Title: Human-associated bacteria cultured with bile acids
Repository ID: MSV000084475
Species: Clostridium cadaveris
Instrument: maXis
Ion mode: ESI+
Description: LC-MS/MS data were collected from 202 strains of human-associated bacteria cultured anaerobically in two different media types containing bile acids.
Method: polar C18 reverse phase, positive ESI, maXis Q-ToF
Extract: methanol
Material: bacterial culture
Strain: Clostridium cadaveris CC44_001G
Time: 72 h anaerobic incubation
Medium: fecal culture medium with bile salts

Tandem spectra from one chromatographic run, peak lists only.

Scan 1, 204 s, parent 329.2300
M/Z	rel. int. %
329.2284	100
312.0931	10
305.1432	8
285.1703	15
284.9768	10
284.1849	19
276.9087	20
275.9151	12
271.0551	9
263.9055	22
253.9343	10
251.8858	12
250.0464	7
238.9204	8
218.0175	14
216.9968	8
214.9089	10
202.8893	9
197.9135	8
194.1188	6
193.0625	7
188.9324	8
176.0185	8
168.1042	10
159.1159	6
156.0695	12
156.0035	11
108.0472	25

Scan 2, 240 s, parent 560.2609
M/Z	rel. int. %
560.2640	100
558.2514	3
557.2474	6
555.2527	2
554.2468	4
551.2050	2
545.3180	2
534.1996	4
525.2372	2
516.1888	3
481.2560	3
478.0643	4
473.4098	3
453.0094	2
451.1762	3
449.3640	3
440.9145	2
409.1826	3
391.8547	2
387.9130	2
384.0870	2
383.2416	2
339.2559	2
338.2596	2
337.2616	2
261.1267	2
241.9980	2
239.1702	3

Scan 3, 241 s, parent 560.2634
M/Z	rel. int. %
560.2679	100
558.2474	9
554.2408	11
536.2288	5
527.0203	7
524.2488	5
523.1990	6
507.5495	5
506.2509	5
446.9532	5
440.3015	5
439.2980	8
433.1153	4
378.7855	5
375.1060	6
348.1599	5
346.9833	5
303.0779	6
294.1778	5
291.0533	5
289.0817	7
288.9235	6
249.0063	10
244.8202	5
240.0066	5
230.9273	5
163.0537	5
130.0658	5

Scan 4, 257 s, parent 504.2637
M/Z	rel. int. %
504.2639	100
502.3181	4
496.2014	4
487.2690	9
486.2673	10
476.2752	4
469.2367	5
461.5238	4
458.2674	4
433.8310	4
424.2578	5
400.9014	5
397.0764	4
392.4272	5
390.9753	4
383.8861	4
374.8333	6
353.6502	4
342.8551	4
338.0476	4
337.0884	5
311.1230	6
300.0349	6
289.9833	5
239.9642	4
239.0220	5
190.1586	5
119.0831	5

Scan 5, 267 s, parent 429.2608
M/Z	rel. int. %
429.2602	100
403.2068	10
384.1002	8
380.7066	8
378.9359	13
371.9931	8
366.3831	8
356.2942	8
354.2476	11
354.0362	9
348.0721	8
331.2121	10
321.9221	10
321.1125	11
292.0886	14
287.8905	11
285.9973	14
272.8382	8
271.0128	7
265.1100	8
249.1168	10
244.0036	10
204.9811	7
198.9454	7
178.9326	8
142.0833	9
121.0275	10
120.0804	7

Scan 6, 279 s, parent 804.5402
M/Z	rel. int. %
804.5380	100
775.2865	9
768.1594	7
739.3719	10
728.1394	8
680.8239	7
679.6633	11
629.1523	8
624.3026	11
607.1771	8
529.2643	7
502.8803	11
500.8499	12
496.7180	9
472.8806	8
463.2199	7
462.8175	7
438.8044	9
383.9792	11
342.9169	8
340.1702	14
324.8137	7
286.1863	10
281.1632	7
259.1130	8
240.1505	12
200.9769	8
152.0610	9

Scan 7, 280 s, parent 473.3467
M/Z	rel. int. %
473.3452	100
459.1241	13
449.0883	9
436.5161	10
427.0901	8
407.3553	11
367.9607	9
352.9127	11
351.9518	8
351.0627	7
342.8093	10
325.8902	7
323.0038	8
317.0633	12
310.8599	13
303.0374	15
290.9464	7
285.0258	16
275.0635	9
254.8222	8
231.0198	9
230.9184	12
214.9115	10
211.1455	11
207.1735	10
137.0041	9
91.0574	9
85.0019	10

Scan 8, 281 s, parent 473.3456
M/Z	rel. int. %
473.3494	100
458.2780	9
449.8440	7
414.1852	8
397.1642	8
377.2124	10
376.9823	10
376.1949	9
375.3678	8
346.8845	7
342.2905	7
338.8415	6
329.1390	6
326.9598	9
322.0713	7
293.0504	6
277.0321	8
244.8912	8
238.2397	9
236.9035	6
220.8397	6
195.0309	7
193.0494	7
175.0281	7
136.9339	8
97.9891	13
84.9608	9
83.0828	8

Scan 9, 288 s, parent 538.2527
M/Z	rel. int. %
538.2557	100
521.2507	6
520.2365	22
503.2409	6
502.2421	15
500.1270	6
458.8672	6
445.4951	6
430.9989	7
425.1311	8
420.7767	6
414.4908	6
400.3436	8
386.9999	8
363.1609	8
358.8418	6
342.8042	6
327.2251	7
264.0242	7
240.9117	6
189.9237	7
186.0764	7
184.0726	23
120.0813	7
104.1094	14
86.0937	6
85.0621	6
84.9616	8

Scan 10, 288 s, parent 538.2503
M/Z	rel. int. %
538.2506	100
522.2294	4
520.2463	21
518.3081	6
502.2363	13
476.2377	3
433.2173	4
420.9259	5
410.0940	3
386.1849	4
371.1482	4
362.0059	4
354.0655	4
319.7918	3
314.0480	4
313.2075	5
308.9848	4
307.1918	3
304.0434	3
300.0238	4
285.1429	3
284.9410	4
259.0309	5
190.9245	3
184.0731	16
161.1341	5
137.0490	4
104.1051	4

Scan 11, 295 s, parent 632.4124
M/Z	rel. int. %
483.2637	5
466.2566	6
465.2529	18
449.2471	2
448.2428	3
447.2419	10
431.2804	8
419.2639	3
410.2546	3
374.2809	6
373.2742	19
357.2708	4
356.2668	27
355.2642	100
337.2482	3
245.1557	3

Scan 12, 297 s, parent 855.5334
M/Z	rel. int. %
855.5328	100
700.3444	7
651.9061	6
651.3912	11
644.8834	5
643.3887	5
642.3885	5
596.0804	4
499.2369	5
485.2693	4
483.2708	12
466.2616	19
465.2496	51
453.2539	10
449.2527	9
448.2421	17
447.2445	36
445.2562	6
433.2822	4
431.2780	16
355.2674	23
340.1531	6
331.2770	6
329.1946	7
306.7105	4
262.2125	4
167.0813	4
118.0868	4

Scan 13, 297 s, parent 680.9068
M/Z	rel. int. %
659.3681	6
651.8808	7
643.4077	4
632.9040	7
632.4175	6
606.3915	3
591.8629	4
568.1946	3
546.2247	3
545.2165	6
466.2683	4
465.2517	16
457.2490	3
455.2405	3
447.2397	14
437.7780	4
431.2748	4
410.7645	4
401.7530	3
401.4420	5
374.2790	12
373.2743	36
357.2699	7
356.2685	15
355.2633	100
245.2325	3
245.1541	4
213.1699	4

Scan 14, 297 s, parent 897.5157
M/Z	rel. int. %
861.4933	3
855.5193	4
840.4913	3
835.4623	3
733.7303	4
701.8638	3
666.3524	3
665.4875	4
651.8580	4
625.3979	4
572.6476	3
537.3172	3
492.2359	7
491.2380	20
490.2387	28
489.2361	100
454.2639	3
453.2570	23
432.2824	3
431.2770	15
430.2474	3
389.2451	3
373.2709	5
356.2509	4
355.2644	5
354.2558	3
317.2296	4
80.9481	6

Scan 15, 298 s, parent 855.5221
M/Z	rel. int. %
855.5289	100
851.5399	5
830.9253	5
700.3737	5
651.3923	7
648.2153	4
645.5192	5
644.0283	6
585.1953	5
583.2237	5
553.2141	5
534.7736	4
484.2631	6
483.2637	15
466.2513	21
465.2506	44
453.2566	5
450.9995	7
449.2451	7
448.2435	21
447.2461	37
445.2569	6
432.3031	5
431.2790	8
355.2712	5
333.2231	4
291.0210	4
268.1770	4

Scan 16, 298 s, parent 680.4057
M/Z	rel. int. %
667.2986	3
662.8277	3
651.3940	5
643.3736	5
632.9030	5
624.4036	6
623.9014	10
602.1824	4
578.1298	3
546.2237	4
510.7531	4
466.2621	7
465.2468	9
456.9350	4
448.2486	5
437.7744	5
435.0009	3
431.2802	4
428.2708	5
419.2624	7
410.2531	3
374.2803	10
373.2768	46
357.2697	6
356.2625	10
355.2648	100
239.2038	3
174.9966	3

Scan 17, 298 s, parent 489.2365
M/Z	rel. int. %
483.2587	15
467.2580	22
465.2532	93
457.2360	13
456.2361	12
453.2666	66
449.2861	17
448.2411	14
447.2466	57
434.2468	20
433.2408	70
432.2797	21
431.2769	100
430.2339	21
429.2357	21
368.1632	13
355.2621	42
338.2556	12
337.2534	14
314.1307	15
241.1979	16
237.1794	16
233.1360	14
215.1792	12
209.0902	18
205.0598	14
82.9449	36
80.9470	27

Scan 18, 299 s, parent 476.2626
M/Z	rel. int. %
467.7562	5
466.2529	22
465.2529	47
465.1817	5
453.2611	5
451.1989	5
448.2530	17
447.2422	49
432.2841	10
431.2744	11
430.2452	5
429.2387	8
423.0363	5
411.2043	7
403.2240	5
401.2439	4
367.2029	5
356.2662	29
355.2646	100
313.2107	5
292.0929	6
248.1903	5
246.7415	4
245.1555	6
241.1953	8
235.9944	4
201.1640	6
125.0028	5

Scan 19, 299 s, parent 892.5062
M/Z	rel. int. %
861.5394	10
857.5392	11
856.5383	38
855.5316	54
806.8069	10
787.3141	13
779.3210	10
737.1783	13
659.3460	10
642.3730	18
628.4637	11
622.6140	14
489.2372	100
486.5826	10
483.2662	11
483.2086	10
481.9207	10
466.7354	13
465.2476	24
447.2396	17
431.2752	52
423.2075	13
355.2677	19
313.1671	12
291.1541	11
228.1322	10
181.0605	11
136.0757	17

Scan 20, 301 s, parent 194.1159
M/Z	rel. int. %
194.1165	19
186.9298	5
183.9182	8
154.9433	7
152.9057	7
150.9209	10
150.1015	9
150.0589	6
136.9307	6
136.0477	24
135.0446	100
133.9289	8
132.9691	10
107.0487	41
106.0742	8
105.0694	5
102.9403	9

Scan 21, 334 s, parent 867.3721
M/Z	rel. int. %
677.7804	3
653.7128	4
650.1282	3
604.3906	4
563.1072	5
561.7225	4
558.8387	6
552.3537	3
456.1710	4
455.7925	4
455.1741	15
454.1712	42
453.1690	100
453.0175	3
447.9247	3
437.1942	12
430.8285	4
319.0911	4
307.1920	3
288.9198	3
281.1686	4
263.8615	4
240.8696	3
236.1425	4
205.0962	4
184.0717	3
112.0993	5
110.0583	4

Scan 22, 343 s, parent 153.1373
M/Z	rel. int. %
153.1378	100
125.1102	10
123.0885	15
119.9692	8
116.9838	8
114.0349	13
111.0960	8
98.0849	18
96.0812	12
90.9873	5
82.0641	9

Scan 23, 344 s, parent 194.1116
M/Z	rel. int. %
188.9252	7
180.9104	7
165.9046	11
152.8980	5
141.9749	14
139.1243	8
139.0451	16
136.9251	10
136.0499	17
135.0439	100
133.0978	8
132.1238	5
122.0945	9
118.9226	6
115.0068	6
114.9459	11
110.0974	9
108.0543	4
107.0495	41
99.9651	13
95.0533	14
83.9274	9

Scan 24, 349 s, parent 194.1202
M/Z	rel. int. %
194.1170	21
188.9249	7
182.9050	6
178.9184	9
168.9409	6
160.8813	7
150.9326	4
146.9339	5
140.9623	5
137.1061	6
136.9288	7
136.0936	4
135.0443	100
133.9256	6
107.0487	56
98.9874	5
97.9740	7
84.9600	23

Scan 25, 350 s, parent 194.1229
M/Z	rel. int. %
188.9238	5
184.9455	7
174.9807	4
171.0343	5
168.9528	4
167.9248	7
155.0395	7
136.0469	23
135.0453	100
134.9420	6
131.9518	8
124.9705	5
107.0499	72
90.9045	4
85.9445	5

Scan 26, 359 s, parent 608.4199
M/Z	rel. int. %
468.2744	4
467.2665	16
451.2616	2
450.2589	5
449.2571	21
432.2515	5
431.2474	16
421.7851	2
412.7664	2
412.2733	5
403.2661	3
394.7725	2
394.2617	3
359.2812	3
358.2827	26
357.2796	100
339.2672	6
321.2571	3
275.1909	2
249.1841	2
247.1716	3
221.1557	3
215.1805	3
201.1675	2
175.1486	2
149.1320	3

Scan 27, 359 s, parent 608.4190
M/Z	rel. int. %
608.4183	5
599.4125	3
468.2624	4
467.2668	9
451.2569	2
450.2598	7
449.2563	22
433.2463	2
432.2479	3
431.2492	9
413.2342	3
412.2693	6
403.7673	4
403.2684	2
394.2623	4
359.2880	6
358.2821	35
357.2790	100
339.2693	6
321.2509	3
275.1988	2
261.1830	3
229.1983	3
221.1530	3
195.1384	2
147.1164	3
135.1157	3

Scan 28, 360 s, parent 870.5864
M/Z	rel. int. %
676.8904	2
635.3250	3
483.1916	4
480.3018	3
479.2925	25
478.2917	97
475.7908	4
475.2464	11
474.2436	3
473.2464	3
464.1710	2
462.2875	2
461.2778	2
460.2811	24
438.2621	3
437.2651	4
417.2407	5
411.1953	2
358.2816	2
357.2837	6
338.2779	21
337.2747	100
306.2849	6
263.2376	7
216.0671	4
198.0529	4
163.1478	2
155.0080	3

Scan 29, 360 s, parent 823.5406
M/Z	rel. int. %
823.5386	100
821.5296	12
760.1926	8
735.3639	6
628.3892	5
627.7774	7
627.3939	17
626.4965	8
581.2340	6
569.6725	5
554.1929	6
493.0177	7
471.1666	5
467.2661	10
450.2585	7
449.2617	22
437.2845	6
437.2576	6
437.1951	11
432.2572	5
432.1294	6
431.2719	14
431.2076	5
429.2072	7
415.2796	5
409.0940	6
307.0419	5
159.0720	7

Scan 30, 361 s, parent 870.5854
M/Z	rel. int. %
839.5123	7
813.5499	5
649.8616	4
635.3746	5
481.7363	5
479.2965	18
478.2932	83
478.2151	5
476.2965	15
476.2404	13
475.7922	12
475.2391	23
474.2455	12
473.2385	12
467.2712	5
462.2925	4
461.2892	7
460.2776	21
437.2645	6
417.2316	4
357.2775	7
339.2831	7
338.2778	23
337.2769	100
306.2852	8
263.2401	8
155.0113	6
82.9451	7

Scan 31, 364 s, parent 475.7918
M/Z	rel. int. %
467.2740	32
449.2619	48
437.2570	26
431.2480	67
419.2875	15
419.2516	14
415.2871	29
414.3094	15
413.2393	15
395.7574	16
338.2798	16
337.2725	76
314.2775	17
313.2751	30
307.1566	14
289.1570	31
280.1491	22
260.1682	16
216.0738	20
184.0742	100
181.0887	25
172.9557	15
164.0112	32
136.9312	15
122.0273	27
86.0956	14
82.9444	41
76.0192	20

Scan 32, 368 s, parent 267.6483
M/Z	rel. int. %
266.1393	34
256.9969	43
249.9451	32
249.1875	34
224.9385	34
222.1427	42
196.9540	25
196.1220	41
194.8841	30
186.2182	54
184.8852	32
184.0763	51
181.0260	34
176.9717	30
165.9042	21
154.9986	26
148.0395	25
133.9691	44
131.0010	51
124.9992	100
113.9393	23
112.9913	24
109.0989	24
107.0830	25
104.1082	31
97.0650	27
95.0829	29
80.0547	27

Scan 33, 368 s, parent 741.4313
M/Z	rel. int. %
741.4262	100
739.4506	9
737.5347	13
737.4797	10
706.2165	7
701.4603	7
669.3786	7
665.1390	7
665.0906	7
662.1542	7
647.2186	7
637.0517	7
627.7445	11
605.1370	8
557.9739	7
520.3484	7
518.2296	7
507.2494	7
461.2007	9
441.9506	9
321.0575	12
317.2047	8
306.9357	8
244.1375	10
163.0265	8
114.9653	9
104.1084	9
100.9506	10

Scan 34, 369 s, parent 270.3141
M/Z	rel. int. %
270.3181	100
263.8781	7
261.0652	8
255.1281	6
249.9091	5
245.0856	6
240.0690	8
235.0984	5
222.8942	4
216.0849	7
215.8880	6
213.1373	8
204.1337	10
202.9527	6
198.9339	4
188.9239	6
186.8773	6
186.2216	64
184.2067	5
172.1173	8
154.1292	5
151.0239	6
149.0973	5
138.0678	7
116.9139	8
115.9349	7
109.1030	6
107.0839	6

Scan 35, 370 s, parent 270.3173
M/Z	rel. int. %
270.3158	100
268.1172	3
263.8607	4
263.0961	5
242.2471	5
241.1187	4
220.8834	4
219.0322	3
216.0445	3
216.0117	3
212.2352	3
211.9308	4
192.9107	4
188.8792	4
187.2230	3
186.2246	25
154.9716	7
154.9307	3
131.9752	4
125.0992	4
121.0257	5
120.0779	3
100.1111	4
87.0179	3
86.9902	4
82.9436	3
81.0662	2
79.0543	8

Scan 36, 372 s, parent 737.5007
M/Z	rel. int. %
737.5019	100
735.4922	11
685.1114	10
654.6178	11
652.9296	9
638.2607	10
636.2195	15
620.0125	11
572.1600	10
505.1918	9
503.7239	11
499.2118	11
479.3377	13
436.9101	20
419.8686	10
385.9467	13
379.9137	11
325.1635	9
305.0204	17
300.9380	13
184.8755	13
184.0762	9
183.9158	9
174.1343	12
165.0899	9
146.9816	16
104.1052	17
86.0987	11

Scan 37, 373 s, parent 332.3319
M/Z	rel. int. %
332.3292	59
330.3403	7
320.1923	11
313.2215	6
290.1485	5
260.8365	6
254.8724	10
241.2685	15
240.2672	42
233.1177	5
231.8856	7
218.8684	7
196.9653	6
189.9532	6
184.0705	8
134.0718	8
131.9751	9
124.9975	8
92.0560	15
91.0534	100

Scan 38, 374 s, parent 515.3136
M/Z	rel. int. %
515.3172	2
478.3322	2
460.2522	11
459.2483	100
415.2220	3
314.2734	3
313.2740	17
146.9811	16
105.1089	2
104.1070	47
86.0955	7

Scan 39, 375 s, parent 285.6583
M/Z	rel. int. %
281.0396	23
268.1536	47
265.9041	22
261.1443	28
256.9926	33
256.8835	41
248.0066	33
246.8757	36
243.1358	100
230.8699	31
228.9877	39
228.8760	26
227.1242	39
220.8706	33
215.8823	33
214.9937	37
209.1966	38
205.0871	39
184.0719	71
179.1132	42
172.0238	34
161.9581	33
161.0759	37
153.0228	30
135.1162	41
131.0054	34
120.0744	44
113.0163	31

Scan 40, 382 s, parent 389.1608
M/Z	rel. int. %
351.2651	7
343.2208	6
338.2648	8
325.0931	9
325.0576	7
324.0762	18
323.0714	22
308.0304	6
306.0651	19
305.0664	46
301.0286	8
287.0544	29
270.0464	7
269.0423	17
249.0441	7
248.0431	17
247.0479	100
238.1062	9
230.0355	15
229.0369	81
228.0594	9
226.9739	8
213.0266	22
211.0262	24
185.8888	7
171.0178	11
153.0032	7
91.0498	10

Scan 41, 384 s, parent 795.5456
M/Z	rel. int. %
795.5388	100
753.4204	11
736.1174	7
713.1656	10
709.9330	9
650.4301	8
648.0388	7
636.2268	8
633.0727	8
508.7490	10
486.0375	13
458.1327	8
453.2119	15
405.0731	7
404.2446	8
395.9250	7
387.7299	17
312.2872	12
298.8704	8
275.1573	14
247.9568	11
238.8349	12
204.0899	15
200.9558	10
197.1542	11
184.0737	20
175.1326	10
141.1240	16

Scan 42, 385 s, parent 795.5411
M/Z	rel. int. %
795.5450	100
757.0103	5
733.4423	6
709.9523	5
684.7372	5
664.9996	6
654.9943	4
645.0190	7
643.6889	5
627.0637	7
622.9526	7
617.0886	5
612.5756	8
578.2563	5
545.3291	5
466.2153	6
460.7642	6
407.8568	5
366.1415	5
324.9661	4
313.2313	5
276.1288	5
275.8634	6
264.2698	12
184.8869	6
166.9783	8
97.1026	7
80.9490	7

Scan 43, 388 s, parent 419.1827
M/Z	rel. int. %
419.1842	100
417.2553	6
402.3369	7
401.0019	11
375.2261	10
360.3175	17
357.1461	5
347.0213	7
338.3486	10
321.1720	12
293.2148	6
292.8797	10
285.1121	7
278.1406	5
256.0373	11
221.0613	6
205.0117	8
203.0427	14
177.0305	7
167.9907	7
153.1324	11
141.0719	8
133.0656	9
122.0221	8
104.0576	10

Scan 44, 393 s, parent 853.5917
M/Z	rel. int. %
853.5858	100
795.6008	9
793.4604	5
745.0253	5
690.9782	7
670.6255	11
668.6345	6
633.3148	5
599.9355	5
591.8970	5
527.2924	5
520.7291	5
515.8986	6
458.8977	5
395.1643	9
345.1681	6
311.9256	7
286.0628	7
285.3000	8
264.2612	7
242.9424	5
224.0224	8
184.0816	11
173.0213	8
169.0448	6
158.9643	5
145.0482	6
97.0974	5

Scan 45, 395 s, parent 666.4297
M/Z	rel. int. %
666.4270	10
663.4833	7
663.4329	5
606.9988	5
585.1406	6
560.0425	5
555.2640	6
550.2669	5
546.3566	5
503.4430	7
474.9473	5
470.2134	5
469.1886	5
433.9789	7
366.1998	7
355.1437	5
337.1674	5
300.9238	5
251.1817	9
218.0456	6
203.9350	7
184.8900	10
184.0733	100
164.9534	10
158.9604	6
125.0030	7
109.0983	6
86.0952	7

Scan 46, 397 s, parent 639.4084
M/Z	rel. int. %
639.4079	100
637.1144	9
621.5259	6
576.3011	5
553.2998	4
541.2869	5
517.1053	5
514.9587	4
502.8035	4
469.3026	6
450.7257	7
408.1521	4
393.2173	4
371.2132	5
346.8402	6
343.1321	6
338.2332	5
313.2753	6
305.2542	6
289.9837	5
284.8179	6
273.9870	5
264.9214	6
237.9084	5
203.1799	5
192.9194	6
184.0734	5
97.0999	5

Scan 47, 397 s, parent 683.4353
M/Z	rel. int. %
683.4340	100
626.9043	7
569.4625	6
489.3879	7
487.2821	16
356.8424	7
355.0527	9
351.0667	7
345.2294	7
343.9268	9
323.2491	7
316.7965	6
297.8580	8
280.8947	7
267.0733	8
256.0763	6
247.1747	17
191.1094	9
184.8885	7
162.9078	7
151.1161	8
141.0901	8
132.9891	8
119.9551	7
111.1154	10
107.0845	13
104.1058	8
80.9464	6

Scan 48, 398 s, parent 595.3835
M/Z	rel. int. %
595.3762	100
592.4099	13
583.2063	6
431.2788	7
424.2386	7
409.1151	12
408.2728	6
404.1262	8
399.1191	7
391.2474	6
379.8981	6
347.1617	7
332.0639	8
285.0369	6
276.1255	8
250.0817	5
249.1657	6
242.8385	6
217.9204	7
216.9232	7
215.1239	7
209.1058	7
186.8842	6
184.8932	10
174.1051	6
173.9867	6
140.0667	7
97.0629	7

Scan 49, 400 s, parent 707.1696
M/Z	rel. int. %
707.1675	100
643.0612	8
552.4055	6
541.1442	7
511.2782	6
506.4289	9
439.2885	7
437.2097	7
434.0390	6
419.6895	6
406.1145	6
380.2953	7
363.2102	6
361.2625	7
361.1993	8
360.0140	6
350.9560	6
344.2252	6
342.0169	8
317.2054	9
301.0994	6
291.2443	8
264.2765	8
211.1431	10
184.0708	43
157.9340	8
140.0673	6
117.9593	11

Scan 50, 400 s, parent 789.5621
M/Z	rel. int. %
789.5573	41
652.0879	6
611.4454	4
608.5760	4
576.0355	4
523.9130	4
514.2202	5
506.3958	4
482.1107	5
472.2256	4
471.2113	4
451.0808	5
413.1557	6
396.8959	4
388.8810	4
345.2456	4
338.2802	5
337.2704	4
280.8899	5
226.0479	5
185.0740	10
184.0734	100
174.9597	5
164.9377	7
149.0978	4
146.9763	4
143.0044	4
142.9529	6

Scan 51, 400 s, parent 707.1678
M/Z	rel. int. %
707.1674	100
705.5011	6
493.2990	7
474.1631	5
422.7256	5
396.2643	7
371.3004	6
356.0633	6
355.2914	5
343.2317	6
343.2041	8
341.1665	6
340.3283	5
322.7668	5
302.9891	6
300.8250	6
300.0533	7
292.7583	6
284.8399	5
275.1729	6
255.9053	8
218.0480	6
210.2221	5
184.0753	14
174.0566	5
149.0483	9
141.1031	6
86.0944	6
